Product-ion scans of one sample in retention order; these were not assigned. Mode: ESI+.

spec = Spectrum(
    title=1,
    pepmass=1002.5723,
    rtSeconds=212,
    Mz=[213.141, 217.116, 229.138, 245.113, 286.164, 376.215, 383.221, 384.225, 620.343, 627.349, 628.353, 790.416, 791.419, 1002.571],
    rel=[69, 69, 242, 77, 101, 73, 999, 211, 73, 483, 166, 164, 66, 321]
)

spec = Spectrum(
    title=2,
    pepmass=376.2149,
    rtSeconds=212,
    Mz=[70.030, 91.022, 106.035, 116.042, 118.037, 174.106, 175.109, 180.092, 217.116, 218.119, 231.133, 259.131, 263.125, 264.128],
    rel=[86, 81, 293, 83, 235, 999, 164, 96, 265, 60, 307, 60, 474, 94]
)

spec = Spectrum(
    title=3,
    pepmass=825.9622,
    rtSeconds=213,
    Mz=[199.088, 227.086, 230.097, 244.114, 296.185, 331.151, 344.172, 345.176, 583.323, 584.326, 626.351, 707.411, 725.421, 726.424],
    rel=[140, 361, 282, 145, 169, 171, 999, 198, 477, 159, 172, 214, 440, 207]
)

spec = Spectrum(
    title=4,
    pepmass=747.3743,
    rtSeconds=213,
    Mz=[70.029, 169.111, 183.128, 211.126, 229.138, 233.112, 234.115, 261.109, 338.124, 376.179, 409.202, 420.217, 437.196, 469.241],
    rel=[167, 405, 147, 183, 580, 999, 140, 444, 222, 273, 172, 127, 200, 119]
)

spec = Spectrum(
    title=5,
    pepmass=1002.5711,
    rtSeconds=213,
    Mz=[211.125, 217.116, 229.137, 244.113, 245.111, 286.165, 326.196, 383.221, 384.224, 478.261, 627.350, 628.353, 790.412, 1002.570],
    rel=[87, 121, 419, 108, 111, 89, 163, 999, 200, 115, 408, 136, 136, 292]
)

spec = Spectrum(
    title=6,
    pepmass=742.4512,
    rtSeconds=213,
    Mz=[70.030, 155.057, 169.111, 183.128, 197.109, 211.126, 229.138, 233.112, 261.109, 338.124, 409.202, 437.198, 441.302, 473.274],
    rel=[205, 203, 766, 338, 156, 358, 999, 302, 169, 456, 319, 415, 202, 156]
)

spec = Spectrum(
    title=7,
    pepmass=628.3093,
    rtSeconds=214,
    Mz=[70.029, 116.042, 183.128, 184.131, 187.088, 211.126, 229.137, 263.125, 274.115, 275.101, 276.104, 303.096, 326.197, 400.155],
    rel=[175, 211, 797, 96, 178, 589, 688, 86, 89, 999, 154, 546, 207, 230]
)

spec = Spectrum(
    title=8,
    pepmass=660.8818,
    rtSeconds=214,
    Mz=[169.111, 197.109, 199.088, 227.086, 229.101, 245.100, 296.185, 342.172, 344.172, 345.175, 395.258, 455.260, 583.324, 584.327],
    rel=[150, 278, 270, 524, 170, 120, 415, 161, 999, 204, 176, 157, 315, 126]
)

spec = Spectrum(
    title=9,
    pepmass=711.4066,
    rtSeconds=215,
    Mz=[199.088, 227.086, 229.101, 229.138, 245.101, 298.166, 326.198, 342.172, 344.172, 345.176, 397.238, 496.310, 583.323, 584.327],
    rel=[256, 458, 167, 269, 114, 124, 144, 120, 999, 242, 258, 274, 370, 120]
)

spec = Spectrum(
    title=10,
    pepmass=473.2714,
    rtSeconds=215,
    Mz=[70.029, 118.037, 174.106, 175.109, 215.101, 215.119, 216.121, 231.132, 232.136, 243.097, 259.129, 260.132, 360.182, 361.185],
    rel=[108, 290, 999, 155, 559, 620, 104, 986, 210, 129, 576, 123, 449, 133]
)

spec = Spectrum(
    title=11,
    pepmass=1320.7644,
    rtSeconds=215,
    Mz=[296.184, 342.174, 395.258, 455.260, 492.313, 583.325, 584.328, 849.528, 926.503, 927.505, 928.513, 977.587, 978.593, 1320.765],
    rel=[171, 78, 112, 104, 101, 285, 89, 141, 941, 429, 110, 325, 158, 999]
)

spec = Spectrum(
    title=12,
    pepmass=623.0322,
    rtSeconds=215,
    Mz=[183.129, 211.125, 274.116, 331.944, 393.963, 413.971, 415.965, 455.982, 475.989, 477.985, 540.004, 541.007, 558.015, 623.032],
    rel=[114, 89, 75, 112, 212, 147, 137, 192, 223, 388, 988, 105, 336, 999]
)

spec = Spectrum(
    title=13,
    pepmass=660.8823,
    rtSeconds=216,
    Mz=[70.030, 169.111, 197.109, 199.089, 227.086, 229.101, 229.138, 245.100, 296.185, 342.172, 344.172, 395.257, 455.259, 583.323],
    rel=[201, 230, 384, 308, 556, 212, 384, 233, 438, 204, 999, 205, 210, 347]
)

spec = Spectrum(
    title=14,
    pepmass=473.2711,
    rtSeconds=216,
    Mz=[70.030, 116.043, 118.037, 174.106, 175.109, 215.101, 215.120, 216.124, 231.133, 232.135, 243.099, 259.130, 360.183, 361.183],
    rel=[149, 136, 348, 999, 115, 515, 562, 127, 996, 225, 114, 420, 426, 120]
)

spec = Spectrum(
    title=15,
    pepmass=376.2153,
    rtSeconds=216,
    Mz=[91.022, 106.035, 118.037, 132.055, 174.106, 175.109, 217.116, 218.120, 231.132, 232.135, 259.128, 263.124, 264.128, 376.214],
    rel=[72, 283, 155, 54, 999, 125, 313, 40, 248, 47, 66, 484, 91, 31]
)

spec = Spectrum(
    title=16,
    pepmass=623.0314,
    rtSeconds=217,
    Mz=[183.128, 331.944, 351.951, 393.964, 413.970, 415.968, 455.983, 457.978, 475.991, 477.984, 540.004, 541.007, 558.014, 623.032],
    rel=[83, 107, 99, 217, 163, 143, 204, 70, 228, 409, 999, 113, 308, 941]
)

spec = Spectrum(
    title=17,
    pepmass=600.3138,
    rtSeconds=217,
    Mz=[70.030, 116.042, 120.053, 183.129, 211.125, 229.138, 230.099, 245.122, 247.104, 248.107, 275.100, 276.104, 326.197, 372.158],
    rel=[209, 217, 117, 593, 391, 483, 191, 459, 999, 172, 643, 130, 181, 282]
)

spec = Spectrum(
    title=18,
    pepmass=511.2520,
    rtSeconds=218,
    Mz=[70.029, 130.038, 131.042, 158.037, 227.101, 228.104, 229.107, 229.138, 230.141, 255.098, 256.101, 257.105, 283.094, 284.098],
    rel=[35, 144, 13, 15, 999, 175, 13, 77, 13, 829, 174, 17, 179, 38]
)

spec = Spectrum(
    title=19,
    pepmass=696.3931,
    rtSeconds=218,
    Mz=[70.030, 183.128, 200.120, 217.115, 229.138, 245.098, 246.101, 326.197, 342.173, 455.259, 472.289, 583.323, 584.325, 638.354],
    rel=[113, 113, 320, 106, 257, 999, 142, 156, 182, 168, 102, 404, 121, 114]
)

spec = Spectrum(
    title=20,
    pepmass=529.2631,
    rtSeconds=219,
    Mz=[70.029, 130.038, 158.037, 227.101, 228.104, 229.109, 229.138, 230.141, 255.098, 256.101, 257.103, 283.095, 284.097, 380.152],
    rel=[26, 81, 13, 799, 161, 14, 113, 20, 999, 191, 20, 262, 58, 21]
)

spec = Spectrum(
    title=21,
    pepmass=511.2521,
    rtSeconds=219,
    Mz=[70.029, 130.038, 158.037, 227.101, 228.104, 229.138, 255.098, 256.101, 257.103, 268.058, 268.093, 283.094, 284.098, 335.140],
    rel=[38, 149, 17, 999, 178, 69, 770, 175, 17, 22, 16, 171, 39, 23]
)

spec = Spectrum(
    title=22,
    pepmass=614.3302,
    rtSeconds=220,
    Mz=[116.042, 183.129, 194.036, 211.126, 229.139, 259.104, 261.120, 262.123, 289.117, 326.197, 461.270, 498.229, 611.315, 612.318],
    rel=[126, 419, 95, 291, 121, 284, 999, 166, 383, 121, 105, 118, 335, 143]
)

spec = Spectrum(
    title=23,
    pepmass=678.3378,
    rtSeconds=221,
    Mz=[70.030, 116.042, 183.128, 184.131, 211.126, 212.130, 229.138, 258.047, 325.131, 326.133, 326.197, 353.127, 354.129, 450.184],
    rel=[42, 90, 518, 63, 430, 58, 109, 200, 999, 193, 168, 455, 97, 81]
)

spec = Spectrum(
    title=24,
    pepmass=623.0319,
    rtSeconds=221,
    Mz=[229.138, 230.096, 331.944, 351.951, 393.963, 413.971, 415.967, 455.983, 475.990, 477.985, 540.004, 541.006, 558.016, 623.032],
    rel=[156, 113, 105, 90, 230, 139, 120, 206, 204, 378, 999, 95, 307, 941]
)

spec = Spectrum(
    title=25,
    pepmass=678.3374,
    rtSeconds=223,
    Mz=[116.042, 183.128, 184.132, 211.126, 212.129, 229.138, 258.047, 325.130, 326.134, 326.197, 353.127, 354.129, 450.184, 563.270],
    rel=[92, 516, 61, 454, 75, 94, 195, 999, 208, 190, 493, 97, 87, 38]
)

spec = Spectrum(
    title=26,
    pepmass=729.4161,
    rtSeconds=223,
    Mz=[199.088, 200.120, 227.086, 228.117, 229.102, 229.138, 245.108, 342.171, 344.172, 345.175, 455.260, 583.322, 584.327, 638.353],
    rel=[295, 522, 515, 249, 204, 288, 184, 257, 999, 290, 297, 735, 336, 195]
)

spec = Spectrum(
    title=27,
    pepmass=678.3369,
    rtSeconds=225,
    Mz=[70.029, 116.042, 183.128, 211.125, 212.129, 229.138, 240.036, 258.047, 325.131, 326.134, 326.197, 353.127, 354.128, 450.183],
    rel=[86, 116, 599, 508, 58, 191, 57, 186, 999, 237, 235, 467, 107, 81]
)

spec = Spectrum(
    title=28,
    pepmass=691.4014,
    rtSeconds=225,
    Mz=[183.128, 199.089, 211.126, 227.086, 229.138, 245.108, 250.103, 326.197, 342.171, 344.172, 363.194, 455.259, 583.324, 584.327],
    rel=[505, 392, 882, 450, 571, 366, 538, 591, 362, 999, 546, 336, 874, 347]
)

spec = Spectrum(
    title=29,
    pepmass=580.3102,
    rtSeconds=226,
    Mz=[70.029, 86.063, 116.044, 118.058, 120.052, 169.112, 183.128, 195.055, 211.125, 229.136, 231.108, 231.153, 245.102, 360.183],
    rel=[723, 891, 790, 329, 351, 842, 614, 333, 499, 999, 465, 397, 378, 676]
)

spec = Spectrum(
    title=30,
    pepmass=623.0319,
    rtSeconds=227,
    Mz=[183.128, 211.125, 273.121, 301.117, 331.944, 393.963, 413.971, 415.967, 455.983, 475.989, 477.985, 540.004, 558.014, 623.031],
    rel=[115, 109, 207, 134, 117, 209, 122, 124, 187, 201, 358, 999, 293, 919]
)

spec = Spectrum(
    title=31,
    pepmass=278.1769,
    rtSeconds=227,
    Mz=[91.022, 105.040, 117.041, 155.062, 178.056, 179.064, 191.065, 192.071, 203.066, 204.073, 205.082, 218.091, 233.116, 278.177],
    rel=[473, 563, 656, 420, 305, 386, 999, 263, 304, 337, 566, 694, 783, 360]
)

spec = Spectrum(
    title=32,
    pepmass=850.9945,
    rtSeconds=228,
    Mz=[86.063, 169.111, 183.128, 211.125, 229.137, 231.154, 324.219, 338.125, 409.202, 437.197, 438.201, 441.304, 550.286, 607.307],
    rel=[236, 617, 363, 411, 280, 653, 219, 437, 536, 999, 245, 393, 387, 178]
)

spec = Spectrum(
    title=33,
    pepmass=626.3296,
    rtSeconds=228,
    Mz=[116.042, 183.128, 184.131, 206.037, 211.125, 229.138, 273.121, 274.123, 301.117, 302.120, 326.196, 398.175, 623.031, 624.034],
    rel=[93, 519, 77, 120, 444, 92, 999, 181, 592, 135, 155, 173, 433, 109]
)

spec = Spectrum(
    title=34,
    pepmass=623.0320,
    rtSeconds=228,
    Mz=[183.128, 206.037, 211.126, 273.121, 301.118, 326.197, 393.963, 398.174, 455.983, 475.990, 477.986, 540.004, 558.014, 623.031],
    rel=[500, 119, 422, 999, 598, 178, 146, 158, 144, 147, 258, 696, 220, 639]
)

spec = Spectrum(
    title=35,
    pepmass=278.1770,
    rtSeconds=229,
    Mz=[91.022, 105.040, 117.041, 155.062, 178.056, 179.064, 191.065, 192.071, 203.066, 204.074, 205.082, 218.091, 233.116, 278.177],
    rel=[465, 534, 669, 390, 293, 344, 999, 254, 313, 340, 525, 660, 726, 360]
)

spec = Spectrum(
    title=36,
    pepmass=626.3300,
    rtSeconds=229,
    Mz=[116.042, 183.128, 184.131, 206.037, 211.126, 229.138, 273.121, 274.124, 301.118, 302.121, 326.197, 398.175, 623.031, 624.032],
    rel=[87, 517, 77, 139, 429, 95, 999, 170, 568, 114, 158, 169, 335, 78]
)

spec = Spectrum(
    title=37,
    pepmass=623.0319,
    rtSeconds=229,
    Mz=[183.128, 211.126, 273.121, 274.124, 301.118, 326.197, 393.964, 398.175, 455.983, 475.990, 477.986, 540.004, 558.015, 623.032],
    rel=[525, 403, 999, 121, 574, 167, 142, 150, 130, 140, 266, 670, 214, 595]
)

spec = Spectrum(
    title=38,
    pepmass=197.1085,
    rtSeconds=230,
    Mz=[70.030, 72.045, 91.020, 98.029, 98.945, 100.044, 111.998, 124.084, 137.039, 141.113, 153.045, 154.049, 169.112, 197.109],
    rel=[338, 104, 80, 541, 72, 131, 79, 338, 62, 167, 85, 999, 449, 364]
)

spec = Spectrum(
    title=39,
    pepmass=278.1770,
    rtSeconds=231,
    Mz=[91.022, 105.040, 117.041, 155.061, 178.056, 179.064, 191.065, 192.071, 203.066, 204.073, 205.082, 218.091, 233.116, 278.176],
    rel=[488, 555, 691, 376, 280, 340, 999, 245, 326, 338, 541, 662, 635, 274]
)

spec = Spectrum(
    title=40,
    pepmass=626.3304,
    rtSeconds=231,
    Mz=[116.041, 183.129, 206.037, 211.126, 229.138, 273.121, 274.124, 301.117, 302.121, 326.196, 398.175, 541.006, 623.031, 624.034],
    rel=[98, 398, 101, 349, 165, 765, 157, 412, 97, 110, 107, 115, 999, 219]
)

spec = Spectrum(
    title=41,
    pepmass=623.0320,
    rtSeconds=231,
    Mz=[183.128, 211.125, 229.139, 273.121, 301.119, 393.964, 413.970, 415.967, 455.983, 475.990, 477.985, 540.005, 558.015, 623.032],
    rel=[175, 117, 119, 258, 171, 214, 137, 132, 207, 212, 384, 999, 295, 904]
)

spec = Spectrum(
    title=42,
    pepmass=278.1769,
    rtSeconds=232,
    Mz=[91.022, 105.040, 117.042, 155.062, 178.056, 179.064, 191.065, 192.071, 203.066, 204.075, 205.082, 218.091, 233.116, 278.177],
    rel=[429, 485, 577, 388, 250, 369, 999, 225, 323, 279, 511, 560, 627, 323]
)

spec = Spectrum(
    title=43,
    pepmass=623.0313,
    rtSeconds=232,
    Mz=[229.137, 326.197, 331.944, 351.949, 393.964, 413.970, 415.966, 455.983, 475.989, 477.985, 540.004, 541.005, 558.017, 623.032],
    rel=[78, 67, 129, 90, 239, 132, 133, 207, 222, 397, 999, 90, 317, 909]
)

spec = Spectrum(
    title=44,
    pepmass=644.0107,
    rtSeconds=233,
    Mz=[70.030, 116.042, 160.089, 183.127, 195.093, 229.137, 230.096, 244.111, 259.167, 263.126, 287.162, 360.183, 361.187, 644.009],
    rel=[111, 170, 250, 183, 111, 257, 138, 116, 390, 829, 107, 999, 256, 159]
)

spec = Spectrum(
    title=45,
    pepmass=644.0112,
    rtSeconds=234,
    Mz=[70.029, 116.041, 160.089, 183.129, 211.125, 215.121, 229.137, 255.098, 259.166, 263.124, 283.093, 360.183, 361.187, 644.009],
    rel=[312, 271, 218, 463, 217, 217, 535, 222, 350, 912, 242, 999, 286, 308]
)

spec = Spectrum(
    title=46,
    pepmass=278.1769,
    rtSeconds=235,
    Mz=[91.022, 105.040, 117.042, 129.044, 155.063, 178.056, 179.063, 191.065, 192.072, 204.072, 205.083, 218.092, 233.115, 278.176],
    rel=[427, 707, 641, 180, 420, 339, 367, 999, 373, 293, 558, 529, 667, 405]
)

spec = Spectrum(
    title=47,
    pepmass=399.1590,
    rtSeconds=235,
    Mz=[167.038, 168.041, 181.055, 185.050, 186.054, 195.036, 213.047, 214.050, 248.103, 249.105, 266.115, 267.117, 268.121, 294.112],
    rel=[128, 21, 19, 328, 45, 60, 204, 33, 150, 29, 999, 177, 22, 25]
)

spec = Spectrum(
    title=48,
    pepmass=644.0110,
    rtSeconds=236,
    Mz=[70.029, 130.974, 183.128, 211.125, 227.096, 229.137, 244.113, 255.097, 256.099, 283.094, 284.097, 374.174, 380.151, 644.010],
    rel=[392, 227, 260, 319, 181, 753, 195, 982, 216, 999, 287, 234, 523, 383]
)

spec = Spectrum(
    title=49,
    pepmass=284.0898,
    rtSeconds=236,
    Mz=[130.974, 140.024, 148.989, 167.002, 167.038, 168.041, 185.050, 186.054, 195.037, 213.048, 214.050, 238.081, 239.083, 284.091],
    rel=[48, 69, 43, 15, 903, 101, 999, 96, 70, 222, 28, 205, 23, 19]
)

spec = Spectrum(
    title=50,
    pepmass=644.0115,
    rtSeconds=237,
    Mz=[70.029, 116.042, 183.129, 211.127, 227.099, 229.138, 230.141, 255.098, 261.148, 283.093, 284.097, 287.140, 374.182, 380.151],
    rel=[379, 289, 412, 256, 312, 999, 213, 921, 302, 669, 212, 231, 250, 340]
)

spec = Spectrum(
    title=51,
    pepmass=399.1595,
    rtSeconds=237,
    Mz=[167.038, 168.040, 185.050, 186.053, 195.035, 213.047, 214.052, 248.103, 249.104, 258.049, 266.114, 267.118, 268.120, 325.129],
    rel=[114, 30, 279, 42, 44, 187, 27, 115, 25, 19, 999, 205, 21, 33]
)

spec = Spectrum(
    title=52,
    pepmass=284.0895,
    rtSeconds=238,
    Mz=[120.052, 130.975, 140.022, 148.987, 167.038, 168.040, 185.050, 186.053, 191.002, 195.034, 209.017, 213.048, 238.082, 239.082],
    rel=[46, 124, 49, 55, 903, 124, 999, 135, 33, 67, 34, 210, 191, 39]
)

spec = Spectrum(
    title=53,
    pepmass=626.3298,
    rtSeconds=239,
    Mz=[70.029, 116.042, 183.128, 188.025, 206.037, 211.126, 273.121, 274.124, 301.118, 302.121, 326.197, 398.175, 623.032, 624.033],
    rel=[114, 159, 794, 162, 246, 560, 999, 181, 625, 118, 152, 205, 540, 137]
)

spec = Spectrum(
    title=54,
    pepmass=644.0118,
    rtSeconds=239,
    Mz=[70.029, 116.042, 150.983, 183.130, 211.127, 229.135, 287.139, 288.145, 295.102, 360.182, 438.168, 505.249, 551.257, 644.012],
    rel=[579, 467, 308, 649, 500, 555, 554, 294, 240, 333, 433, 319, 999, 542]
)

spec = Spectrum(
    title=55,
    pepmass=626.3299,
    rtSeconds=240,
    Mz=[70.029, 116.042, 183.128, 188.025, 206.037, 211.126, 273.121, 274.124, 301.118, 302.121, 326.197, 398.176, 623.032, 624.034],
    rel=[113, 156, 745, 159, 278, 537, 999, 175, 572, 121, 127, 177, 777, 184]
)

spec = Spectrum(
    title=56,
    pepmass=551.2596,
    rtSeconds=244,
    Mz=[147.052, 167.038, 185.051, 195.035, 213.048, 244.114, 245.116, 264.098, 280.132, 281.135, 282.138, 292.094, 308.128, 309.131],
    rel=[51, 34, 71, 18, 80, 125, 20, 86, 999, 218, 22, 50, 287, 85]
)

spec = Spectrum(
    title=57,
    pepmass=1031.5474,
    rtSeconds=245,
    Mz=[184.185, 227.085, 314.123, 754.434, 979.486, 995.528, 996.517, 997.498, 998.494, 1013.536, 1014.524, 1015.527, 1016.526, 1031.547],
    rel=[81, 143, 95, 93, 119, 162, 284, 467, 222, 258, 772, 403, 150, 999]
)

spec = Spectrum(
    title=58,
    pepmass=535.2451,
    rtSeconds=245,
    Mz=[504.227, 504.729, 506.242, 513.233, 513.733, 514.237, 517.234, 520.242, 521.242, 521.749, 526.240, 526.740, 527.239, 535.245],
    rel=[46, 33, 28, 100, 75, 35, 44, 38, 70, 46, 173, 134, 63, 999]
)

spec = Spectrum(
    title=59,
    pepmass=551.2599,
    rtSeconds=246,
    Mz=[70.029, 147.052, 167.038, 185.050, 195.035, 213.047, 244.113, 264.099, 280.131, 281.134, 282.137, 308.127, 309.130, 549.368],
    rel=[20, 50, 28, 57, 26, 76, 123, 36, 999, 222, 22, 310, 95, 21]
)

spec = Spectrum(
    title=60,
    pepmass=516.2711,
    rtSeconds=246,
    Mz=[70.029, 116.043, 136.050, 184.186, 199.089, 209.170, 227.084, 229.134, 233.078, 245.099, 278.101, 296.110, 314.132, 414.193],
    rel=[233, 118, 712, 999, 190, 202, 215, 115, 170, 127, 109, 137, 148, 107]
)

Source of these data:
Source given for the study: Skin microbe isolates
MS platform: impact HD
Preparation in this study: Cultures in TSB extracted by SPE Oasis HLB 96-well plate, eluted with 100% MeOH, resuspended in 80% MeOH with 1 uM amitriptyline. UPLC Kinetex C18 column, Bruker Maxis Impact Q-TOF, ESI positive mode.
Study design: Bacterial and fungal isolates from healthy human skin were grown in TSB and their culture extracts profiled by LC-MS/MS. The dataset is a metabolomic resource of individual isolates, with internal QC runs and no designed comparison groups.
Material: culture extract of skin isolate
Setting: human skin isolate
Medium: TSB
Extract: SPE HLB, 100% MeOH elution
Title: Human Skin Microbiome Isolates
